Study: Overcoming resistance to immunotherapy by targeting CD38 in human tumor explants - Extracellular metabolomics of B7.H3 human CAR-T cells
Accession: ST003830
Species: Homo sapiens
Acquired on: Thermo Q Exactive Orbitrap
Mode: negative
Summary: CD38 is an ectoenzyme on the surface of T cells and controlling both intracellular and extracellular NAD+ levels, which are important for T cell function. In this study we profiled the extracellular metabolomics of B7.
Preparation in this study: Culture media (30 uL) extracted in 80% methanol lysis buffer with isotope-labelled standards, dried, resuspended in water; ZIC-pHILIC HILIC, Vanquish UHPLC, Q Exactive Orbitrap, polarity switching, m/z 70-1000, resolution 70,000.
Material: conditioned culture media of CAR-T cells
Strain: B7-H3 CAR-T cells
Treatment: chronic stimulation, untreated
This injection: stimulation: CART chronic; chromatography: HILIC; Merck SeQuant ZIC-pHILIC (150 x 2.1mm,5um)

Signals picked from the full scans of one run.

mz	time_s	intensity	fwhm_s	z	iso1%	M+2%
94.980	3	1.7e7	22	-	-	-
94.980	52	1.7e7	19	-	-	-
94.980	59	1.7e7	10	-	-	-
273.126	99	1.6e7	15	2	28	-
283.263	100	1.1e8	14	1	20	2
339.199	100	5.7e6	13	1	22	3
325.184	102	3.6e7	13	1	19	5
281.248	102	3.5e6	15	1	21	22
255.232	104	1.7e8	16	1	17	1
311.168	104	8.4e7	13	1	18	4
298.942	104	3.0e7	7	1	4	5
297.152	105	6.9e7	12	1	17	4
265.147	105	1.0e7	10	1	11	5
227.201	107	2.5e6	15	1	18	-
215.038	112	4.6e6	8	1	9	5
199.170	112	3.8e6	10	1	14	-
367.064	114	5.5e6	10	-	-	-
365.117	114	5.2e6	8	1	17	-
171.139	115	8.0e6	9	1	11	-
94.980	116	2.0e7	58	-	-	-
281.059	116	2.9e6	13	-	-	-
157.123	117	2.1e7	8	1	9	-
498.288	117	6.8e6	11	1	29	-
165.040	117	6.7e6	7	-	-	-
192.038	117	4.8e6	10	-	-	-
201.022	119	1.3e7	8	1	9	-
249.031	119	2.6e6	7	-	-	-
192.048	121	1.3e9	9	1	11	4
333.091	121	1.2e9	9	1	18	4
289.101	121	3.1e8	9	1	16	4
667.190	121	1.4e8	7	1	40	11
117.034	121	1.7e7	9	1	10	-
230.996	121	1.3e7	8	1	9	19
171.059	121	9.7e6	8	1	8	-
248.989	121	9.5e6	9	1	10	10
74.007	121	9.2e6	9	-	-	-
689.174	121	8.4e6	9	1	49	16
193.048	121	7.2e6	9	-	-	-
355.073	121	5.5e6	14	1	20	-
74.135	121	4.1e6	7	-	-	-
74.133	121	3.2e6	7	-	-	-
114.038	121	2.6e6	11	-	-	-
143.107	122	1.1e7	6	-	-	-
158.061	122	7.8e6	9	1	10	-
433.016	122	4.8e6	11	1	30	-
417.073	123	6.4e6	14	1	20	-
641.211	124	7.6e6	7	1	31	9
307.111	125	4.6e7	9	1	16	4
448.306	125	4.4e6	11	1	34	-
351.033	125	3.8e6	7	-	-	-
229.134	125	3.5e6	10	1	21	-
242.175	125	2.7e6	8	1	17	-
277.017	125	2.6e6	6	-	-	-
217.017	127	2.8e6	7	1	6	-
143.107	128	1.3e7	7	1	10	-
129.092	128	1.3e7	5	1	6	-
187.007	129	8.4e7	9	1	7	4
94.980	129	2.0e7	15	-	-	-
425.138	129	4.1e6	8	1	20	-
262.578	131	4.5e6	6	2	26	-
372.156	131	3.2e6	7	1	20	-
255.113	131	3.2e6	6	1	15	-
129.055	132	5.5e7	21	-	-	-
153.022	132	3.9e7	12	1	4	4
526.164	132	1.8e7	5	1	28	3
350.117	132	1.1e7	6	1	18	4
115.076	132	1.0e7	8	1	6	-
289.118	132	5.2e6	6	1	16	-
680.197	132	3.2e6	6	1	34	10
714.181	132	2.9e6	6	1	38	14
452.095	133	5.5e6	8	1	21	8
130.059	138	3.5e6	21	-	-	-
182.045	138	3.5e6	15	1	10	-
194.905	138	2.6e6	42	-	-	-
135.056	142	5.3e6	24	1	8	2
94.980	145	1.6e7	5	-	-	-
203.002	145	1.4e7	10	1	7	5
125.024	149	2.6e6	8	1	6	-
172.991	150	1.0e7	9	1	7	4
160.897	150	5.3e6	12	1	2	100
116.907	151	1.4e7	12	1	1	104
120.901	151	4.9e6	12	1	1	12
94.980	152	1.8e7	10	-	-	-
91.022	152	3.0e6	6	-	-	-
91.022	156	3.8e6	6	1	4	3
94.980	157	1.9e7	7	-	-	-
371.059	164	1.7e7	18	1	20	4
192.066	166	3.0e7	27	1	11	-
513.154	168	3.4e6	49	1	26	4
115.040	172	4.8e6	15	-	-	-
188.986	175	1.7e7	9	1	6	5
94.980	177	2.0e7	31	-	-	-
126.002	178	6.6e6	17	1	6	5
169.991	178	2.7e6	16	-	-	-
101.061	180	5.0e6	19	1	6	-
178.051	181	4.5e7	19	1	10	1
121.040	182	7.0e6	10	1	7	-
121.029	186	2.1e7	15	1	8	-
176.020	192	6.1e6	15	2	18	-
375.030	192	3.9e6	17	1	21	5
353.048	193	2.3e8	17	1	22	4
259.045	194	5.8e6	14	1	10	1
126.936	196	3.6e6	12	1	2	-
111.008	197	1.3e7	9	1	6	1
94.980	199	1.9e7	3	-	-	-
267.090	208	3.6e6	27	1	11	1
183.066	212	3.3e6	13	1	10	-
168.066	224	1.6e7	15	1	9	1
229.035	224	4.8e6	23	1	10	2
150.056	226	3.2e6	15	1	8	-
227.997	227	2.9e6	15	1	8	5
129.019	228	1.9e7	10	1	6	1
101.024	228	2.8e6	10	1	5	-
111.009	229	2.8e6	13	1	5	-
94.980	230	2.2e7	53	-	-	-
111.020	236	7.1e6	12	1	4	-
204.066	238	3.2e6	17	1	12	-
289.101	242	5.7e6	36	-	-	-
212.002	246	2.8e6	14	1	10	5
103.040	257	3.4e6	15	-	-	-
394.964	258	5.4e6	27	-	-	-
94.980	259	2.2e7	7	-	-	-
87.008	259	1.5e7	3	-	-	-
178.051	259	1.0e7	24	1	9	-
87.008	262	2.0e7	12	1	4	1
373.084	267	3.0e6	60	1	18	-
228.126	270	5.9e7	54	1	7	1
94.980	270	2.2e7	10	-	-	-
87.008	270	2.0e7	16	-	-	-
117.034	271	3.8e6	25	1	8	-
94.980	273	2.2e7	10	-	-	-
196.072	277	5.4e6	37	-	-	-
326.124	277	3.6e6	36	1	16	-
243.080	277	3.3e6	36	-	-	-
112.051	278	3.4e7	15	1	4	-
94.980	282	2.2e7	13	-	-	-
129.019	282	7.0e6	9	1	6	-
73.029	283	4.2e6	29	-	-	-
110.975	285	3.0e6	17	-	-	-
218.103	286	2.0e7	40	-	-	-
111.020	286	2.8e6	6	-	-	-
130.087	288	3.1e6	9	-	-	-
129.019	289	4.7e6	8	-	-	-
351.101	291	5.9e6	54	1	18	-
194.045	291	3.4e6	29	1	12	-
164.071	293	2.0e8	16	1	10	-
307.112	293	1.5e8	58	1	16	4
229.134	293	2.2e7	58	1	16	-
174.098	293	1.6e7	16	-	-	-
703.213	293	8.2e6	51	1	38	12
147.045	293	6.6e6	16	1	10	-
273.124	293	3.1e6	59	1	19	-
111.020	294	6.0e6	8	1	5	-
166.017	296	1.9e7	13	1	4	5
243.062	296	4.5e6	17	1	9	-
190.017	296	3.4e6	35	-	-	-
166.017	301	1.8e7	18	-	-	-
111.020	301	4.3e6	7	-	-	-
181.050	303	4.2e6	29	1	10	-
89.024	304	4.1e6	5	-	-	-
91.040	305	2.1e7	3	-	-	-
94.980	306	2.0e7	6	-	-	-
94.980	309	2.0e7	48	-	-	-
71.014	309	9.9e6	5	-	-	-
202.108	309	2.9e6	43	-	-	-
89.024	310	3.7e7	7	-	-	-
292.139	310	9.6e6	40	1	14	-
91.040	312	2.0e8	5	-	-	-
91.040	314	2.2e8	5	1	3	1
89.024	316	5.9e7	9	-	-	-
135.031	316	2.1e7	16	-	-	-
71.014	316	1.6e7	9	-	-	-
183.087	316	4.5e6	10	1	8	-
191.073	316	3.1e6	15	-	-	-
151.006	316	2.6e6	14	-	-	-
117.036	317	8.7e6	13	1	4	2
132.996	317	7.8e6	14	1	4	3
91.040	318	2.0e8	8	1	3	1
359.061	320	3.3e6	33	-	-	-
200.056	320	2.9e6	16	-	-	-
259.045	323	2.9e6	36	1	13	-
137.104	325	8.0e6	6	-	-	-
189.057	326	3.8e7	13	1	7	1
147.030	326	2.3e7	13	1	5	-
188.061	326	9.9e6	10	1	7	25
89.024	327	1.7e8	10	1	3	-
303.052	327	6.6e6	9	1	10	-
251.003	327	3.3e6	14	-	-	-
129.019	327	2.8e6	8	-	-	-
89.024	328	2.0e8	8	1	3	-
245.047	328	1.9e7	13	1	9	2
244.050	328	4.7e6	13	-	-	-
130.087	331	5.6e8	18	-	-	-
137.104	332	1.3e7	11	-	-	-
131.090	334	3.6e7	13	1	3	-
130.082	334	3.9e6	17	-	-	-
137.104	340	7.2e6	10	-	-	-
89.024	341	3.1e8	5	1	3	-
187.048	342	2.7e6	24	-	-	-
115.020	349	3.2e6	11	-	-	-
